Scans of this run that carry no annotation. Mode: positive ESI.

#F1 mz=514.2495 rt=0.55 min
low (≤ 5 %): 132.099 / 210.111 / 97.027 / 259.136 / 496.244 / 145.047 / 164.104 / 86.096 / 212.123 | mid (5–25 %): 277.146 / 144.099 / 248.148 / 231.140 / 143.068 / 161.065 / 127.038 | high (> 25 %): 276.143 / 258.133 / 230.137

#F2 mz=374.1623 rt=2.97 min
mid (5–25 %): 301.093 / 153.021 / 302.095 / 120.081 / 148.075 / 284.064 / 120.975 / 129.064 | high (> 25 %): 300.091 / 283.063

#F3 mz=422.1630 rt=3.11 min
low (≤ 5 %): 153.001 / 404.155 / 168.059 / 146.055 / 246.029 / 243.048 / 422.165 / 350.089 | mid (5–25 %): 259.040 / 150.088 / 303.088 / 349.094 / 304.083 / 330.079 / 285.054 / 170.054 / 152.054 / 149.081 / 181.055 | high (> 25 %): 302.084 / 348.089

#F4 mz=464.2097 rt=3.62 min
mid (5–25 %): 152.049 / 149.080 / 182.058 / 147.068 / 372.126 / 150.090 / 139.020 / 373.125 / 464.208 / 446.197 / 392.133 | high (> 25 %): 390.135 / 181.054 / 180.046 / 193.084 / 391.137

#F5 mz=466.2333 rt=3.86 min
low (≤ 5 %): 286.163 / 283.143 / 156.073 | mid (5–25 %): 285.160 / 345.175 / 343.163 | high (> 25 %): 344.172

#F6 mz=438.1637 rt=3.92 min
low (≤ 5 %): 215.079 / 398.206 / 132.081 / 399.217 / 244.103 / 157.077 / 147.090 / 200.094 / 198.110 | mid (5–25 %): 425.198 / 240.149 / 243.099 / 195.093 / 160.075 / 156.062 / 364.093 / 130.065 | high (> 25 %): 197.107 / 397.201 / 155.059 / 203.082 / 246.123

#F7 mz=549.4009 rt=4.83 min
low (≤ 5 %): 395.228 / 448.249 / 511.210 / 529.203 / 465.253 / 449.248 | mid (5–25 %): 429.232 / 411.222 / 545.208 / 528.201 / 531.394 / 509.185 / 546.211 / 430.237 / 175.120 | high (> 25 %): 549.401 / 527.199 / 447.242

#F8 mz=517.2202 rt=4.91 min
low (≤ 5 %): 355.167 / 395.252 | mid (5–25 %): 517.220 / 457.204 / 464.283 / 163.114 / 252.134 | high (> 25 %): 162.111 / 142.936

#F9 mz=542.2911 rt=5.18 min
low (≤ 5 %): 381.182 / 355.264 / 505.199 / 447.209 | mid (5–25 %): 465.251 / 483.214 / 339.173 / 484.219 / 163.115 / 447.240 / 456.253 / 429.233 | high (> 25 %): 162.111

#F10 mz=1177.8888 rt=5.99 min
low (≤ 5 %): 339.267 / 376.292 / 359.285 / 767.584 | mid (5–25 %): 358.281 / 375.289 / 785.594 / 786.597 | high (> 25 %): 357.278

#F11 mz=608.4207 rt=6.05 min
low (≤ 5 %): 149.129 / 394.261 / 247.168 / 412.271 / 261.184 / 135.116 / 161.133 / 339.265 / 413.231 / 195.135 / 403.776 / 163.151 / 433.253 | mid (5–25 %): 467.266 / 450.260 / 468.270 / 432.247 / 403.270 | high (> 25 %): 357.278 / 449.258 / 358.281 / 431.247

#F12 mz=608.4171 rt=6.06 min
low (≤ 5 %): 451.253 / 275.194 / 403.265 / 215.178 | mid (5–25 %): 450.261 / 467.268 / 358.279 / 432.251 / 413.232 / 468.270 / 339.268 / 394.760 | high (> 25 %): 357.278 / 449.255 / 431.245

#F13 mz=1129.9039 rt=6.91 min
low (≤ 5 %): 323.272 / 361.300 / 195.137 / 342.287 / 263.198 / 149.131 / 249.184 / 209.153 / 169.121 / 177.163 / 223.168 / 163.147 / 245.225 / 237.183 | mid (5–25 %): 360.297 / 341.283 | high (> 25 %): 359.294

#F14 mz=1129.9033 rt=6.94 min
low (≤ 5 %): 323.271 / 361.298 / 149.132 / 209.153 / 177.163 / 249.184 / 223.169 / 195.137 / 342.286 / 263.199 / 245.224 / 277.215 / 135.115 / 169.120 | mid (5–25 %): 360.298 / 341.284 | high (> 25 %): 359.294

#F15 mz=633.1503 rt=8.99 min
low (≤ 5 %): 184.888 | mid (5–25 %): 357.062 / 346.781 | high (> 25 %): 633.149

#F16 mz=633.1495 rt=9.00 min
low (≤ 5 %): 355.064 | mid (5–25 %): 357.068 | high (> 25 %): 633.148

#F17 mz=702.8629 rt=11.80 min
low (≤ 5 %): 294.943 | mid (5–25 %): 90.975 / 362.920 / 430.915 / 227.959 / 156.989 | high (> 25 %): 226.951 / 158.962

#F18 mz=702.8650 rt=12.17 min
low (≤ 5 %): 228.955 | mid (5–25 %): 158.963 / 362.927 / 90.975 / 430.914 / 294.936 / 227.952 | high (> 25 %): 226.950

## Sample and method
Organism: Homo sapiens
Instrument: impact
Treatment: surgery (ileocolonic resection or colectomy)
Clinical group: Crohn's disease
Material: feces
Project: SEED Grants - IBD Fecal
Repository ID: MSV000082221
